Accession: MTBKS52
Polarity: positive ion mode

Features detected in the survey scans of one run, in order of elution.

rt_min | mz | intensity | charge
2.59 | 137.061 | 2.7e1 | -
2.59 | 186.959 | 1.9e1 | -
2.59 | 102.019 | 6.1e0 | -
2.60 | 117.932 | 6.1e0 | -
2.60 | 114.976 | 8.1e0 | -
2.60 | 241.885 | 4.1e0 | -
2.61 | 156.977 | 6.1e0 | -
2.61 | 112.016 | 5.1e0 | -
2.61 | 142.963 | 4.1e0 | -
2.63 | 213.897 | 2.0e0 | -
2.64 | 157.031 | 5.1e0 | -
2.64 | 185.126 | 3.1e0 | -
2.65 | 370.002 | 3.6e1 | -
2.65 | 111.022 | 1.7e1 | -
2.66 | 102.013 | 4.5e0 | -
2.66 | 155.977 | 3.0e0 | -
2.67 | 102.086 | 4.1e0 | -
2.70 | 100.508 | 7.1e0 | -
2.70 | 202.957 | 4.1e0 | -
2.71 | 376.163 | 4.1e0 | -
2.71 | 112.071 | 3.0e0 | -
2.71 | 135.941 | 4.1e0 | -
2.73 | 111.019 | 1.8e1 | -
2.73 | 111.981 | 1.1e1 | -
2.73 | 169.976 | 6.1e0 | -
2.75 | 281.153 | 1.1e1 | -
2.75 | 149.022 | 4.1e0 | -
2.77 | 159.030 | 1.0e1 | -
2.77 | 142.999 | 2.0e0 | -
2.78 | 114.970 | 1.3e1 | -
2.79 | 331.004 | 1.7e1 | -
2.79 | 100.505 | 9.1e0 | -
2.79 | 142.965 | 5.2e0 | -
2.79 | 241.879 | 4.3e0 | -
2.81 | 102.009 | 4.1e0 | -
2.83 | 186.953 | 2.2e1 | -
2.83 | 158.010 | 1.2e1 | -
2.83 | 346.198 | 6.1e0 | -
2.83 | 110.017 | 4.1e0 | -
2.83 | 270.888 | 2.0e0 | -
2.85 | 100.014 | 4.1e0 | -
2.88 | 189.128 | 1.7e1 | -
2.88 | 139.999 | 3.0e0 | -
2.89 | 141.958 | 3.7e1 | -
2.90 | 158.004 | 1.3e1 | -
2.90 | 361.220 | 3.0e0 | -
2.92 | 187.961 | 8.1e0 | -
2.92 | 112.023 | 4.1e0 | -
2.93 | 135.100 | 1.6e1 | -
2.93 | 130.008 | 6.5e0 | -
2.95 | 117.933 | 7.1e0 | -
2.95 | 100.508 | 6.1e0 | -
2.95 | 118.085 | 2.0e0 | -
2.96 | 114.974 | 1.3e1 | -
2.96 | 116.069 | 3.0e0 | -
2.97 | 117.938 | 9.9e0 | -
2.99 | 130.004 | 7.1e0 | -
2.99 | 102.016 | 5.1e0 | -
3.01 | 111.990 | 1.1e1 | -
3.02 | 112.958 | 9.9e0 | -
3.02 | 112.017 | 7.1e0 | -
3.03 | 101.043 | 2.0e0 | -
3.04 | 102.091 | 8.1e0 | -
3.04 | 149.959 | 4.1e0 | -
3.06 | 142.964 | 4.1e0 | -
3.07 | 172.001 | 7.1e0 | -
3.07 | 195.913 | 3.0e0 | -
3.09 | 450.146 | 1.0e1 | -
3.10 | 115.963 | 8.1e0 | -
3.10 | 159.972 | 8.1e0 | -
3.10 | 110.015 | 6.1e0 | -
3.10 | 116.070 | 6.1e0 | -
3.10 | 184.977 | 4.1e0 | -
3.13 | 114.094 | 3.0e0 | -
3.14 | 114.972 | 8.2e0 | -
3.14 | 156.970 | 5.1e0 | -
3.15 | 128.947 | 2.1e1 | -
3.16 | 700.162 | 1.5e1 | -
3.16 | 115.970 | 7.1e0 | -
3.16 | 102.033 | 4.1e0 | -
3.17 | 130.010 | 6.1e0 | -
3.19 | 223.109 | 8.1e0 | -
3.19 | 182.985 | 7.1e0 | -
3.19 | 139.026 | 5.1e0 | -
3.20 | 209.088 | 2.1e1 | -
3.20 | 155.974 | 3.0e0 | -
3.20 | 146.061 | 1.8e1 | -
3.20 | 100.506 | 7.1e0 | -
3.22 | 145.926 | 8.4e0 | -
3.22 | 131.967 | 3.0e0 | -
3.23 | 112.020 | 1.1e1 | -
3.23 | 165.061 | 9.0e0 | -
3.23 | 179.067 | 3.0e0 | -
3.24 | 307.171 | 3.3e1 | -
3.24 | 115.966 | 7.1e0 | -
3.25 | 102.090 | 5.8e0 | -
3.25 | 157.037 | 3.0e0 | -
3.25 | 105.964 | 2.0e0 | -
3.26 | 114.974 | 1.1e1 | -
3.26 | 110.016 | 1.3e1 | -
3.27 | 111.020 | 2.3e1 | -
3.27 | 112.016 | 8.2e0 | -
3.28 | 186.957 | 2.6e1 | -
3.29 | 581.187 | 3.0e0 | -
3.31 | 338.090 | 2.8e1 | -
3.31 | 205.092 | 7.4e0 | -
3.31 | 143.959 | 6.1e0 | -
3.31 | 375.230 | 5.1e0 | -
3.31 | 277.124 | 1.4e1 | -
3.32 | 117.942 | 1.0e1 | -
3.34 | 102.093 | 6.1e0 | -
3.36 | 730.160 | 1.4e1 | -
3.36 | 114.967 | 1.0e1 | -
3.37 | 117.942 | 8.1e0 | -
3.38 | 186.964 | 2.9e1 | -
3.39 | 599.159 | 1.3e1 | -
3.40 | 186.956 | 2.4e1 | -
3.40 | 115.963 | 1.1e1 | -
3.40 | 110.019 | 9.1e0 | -
3.40 | 433.238 | 3.0e0 | -
3.40 | 418.242 | 2.0e0 | -
3.41 | 112.959 | 1.2e1 | -
3.41 | 147.043 | 8.1e0 | -
3.42 | 111.527 | 3.1e0 | -
3.43 | 114.974 | 1.3e1 | -
3.43 | 110.520 | 3.0e0 | -
3.44 | 111.021 | 2.1e1 | -
3.44 | 102.135 | 2.0e0 | -
3.45 | 154.992 | 9.7e0 | -
3.48 | 478.092 | 2.0e0 | -
3.48 | 182.976 | 9.9e0 | -
3.50 | 611.161 | 3.0e1 | -
3.50 | 158.004 | 1.5e1 | -
3.51 | 374.239 | 1.0e1 | -
3.51 | 112.020 | 9.1e0 | -
3.52 | 115.964 | 7.6e0 | -
3.53 | 182.960 | 8.1e0 | -
3.53 | 130.009 | 7.1e0 | -
3.53 | 111.984 | 1.4e1 | -
3.53 | 140.998 | 4.1e0 | -
3.54 | 486.283 | 3.0e0 | -
3.55 | 127.074 | 2.0e1 | -
3.55 | 117.092 | 1.1e1 | -
3.56 | 143.034 | 4.1e0 | -
3.56 | 102.124 | 3.0e0 | -
3.57 | 102.011 | 4.1e0 | -
3.58 | 112.017 | 7.1e0 | -
3.59 | 147.054 | 9.1e0 | -
3.59 | 614.116 | 1.3e1 | -
3.60 | 579.126 | 3.3e1 | -
3.60 | 158.003 | 1.7e1 | -
3.60 | 682.093 | 8.7e0 | -
3.61 | 318.033 | 8.1e0 | -
3.61 | 114.970 | 7.4e0 | -
3.64 | 165.978 | 2.0e0 | -
3.66 | 463.054 | 5.1e0 | -
3.66 | 494.197 | 2.0e0 | -
3.68 | 100.509 | 1.0e1 | -
3.68 | 129.040 | 5.1e0 | -
3.68 | 116.970 | 4.1e0 | -
3.69 | 111.019 | 2.5e1 | -
3.70 | 401.162 | 2.3e1 | -
3.71 | 112.960 | 1.0e1 | -
3.72 | 130.012 | 7.3e0 | -
3.72 | 143.958 | 7.1e0 | -
3.72 | 202.955 | 4.1e0 | -
3.73 | 128.952 | 3.2e1 | -
3.73 | 142.952 | 5.3e0 | -
3.74 | 201.126 | 3.0e0 | -
3.75 | 406.155 | 9.1e0 | -
3.75 | 100.511 | 8.1e0 | -
3.75 | 149.028 | 4.1e0 | -
3.76 | 110.017 | 1.5e1 | -
3.79 | 675.091 | 2.0e1 | -
3.79 | 1794.316 | 1.3e1 | -
3.79 | 633.074 | 8.1e0 | -
3.80 | 597.141 | 3.3e1 | -
3.80 | 1741.432 | 3.2e1 | -
3.80 | 924.624 | 1.1e1 | -
3.80 | 562.149 | 4.1e0 | -
3.81 | 607.086 | 1.0e1 | -
3.81 | 318.530 | 5.1e0 | -
3.81 | 143.957 | 6.2e0 | -
3.81 | 139.028 | 5.1e0 | -
3.83 | 186.958 | 2.5e1 | -
3.83 | 102.095 | 4.1e0 | -
3.84 | 169.978 | 1.2e1 | -
3.85 | 680.069 | 1.8e1 | -
3.85 | 110.020 | 9.1e0 | -
3.85 | 156.962 | 7.1e0 | -
3.86 | 141.960 | 3.1e1 | -
3.86 | 581.886 | 1.2e1 | -
3.86 | 609.604 | 6.1e0 | -
3.87 | 579.128 | 3.5e1 | -
3.87 | 169.971 | 7.1e0 | -
3.88 | 330.554 | 9.4e0 | -
3.92 | 209.154 | 3.3e1 | -
3.93 | 633.140 | 2.6e1 | -
3.93 | 131.976 | 3.5e0 | -
3.94 | 355.095 | 6.7e0 | -
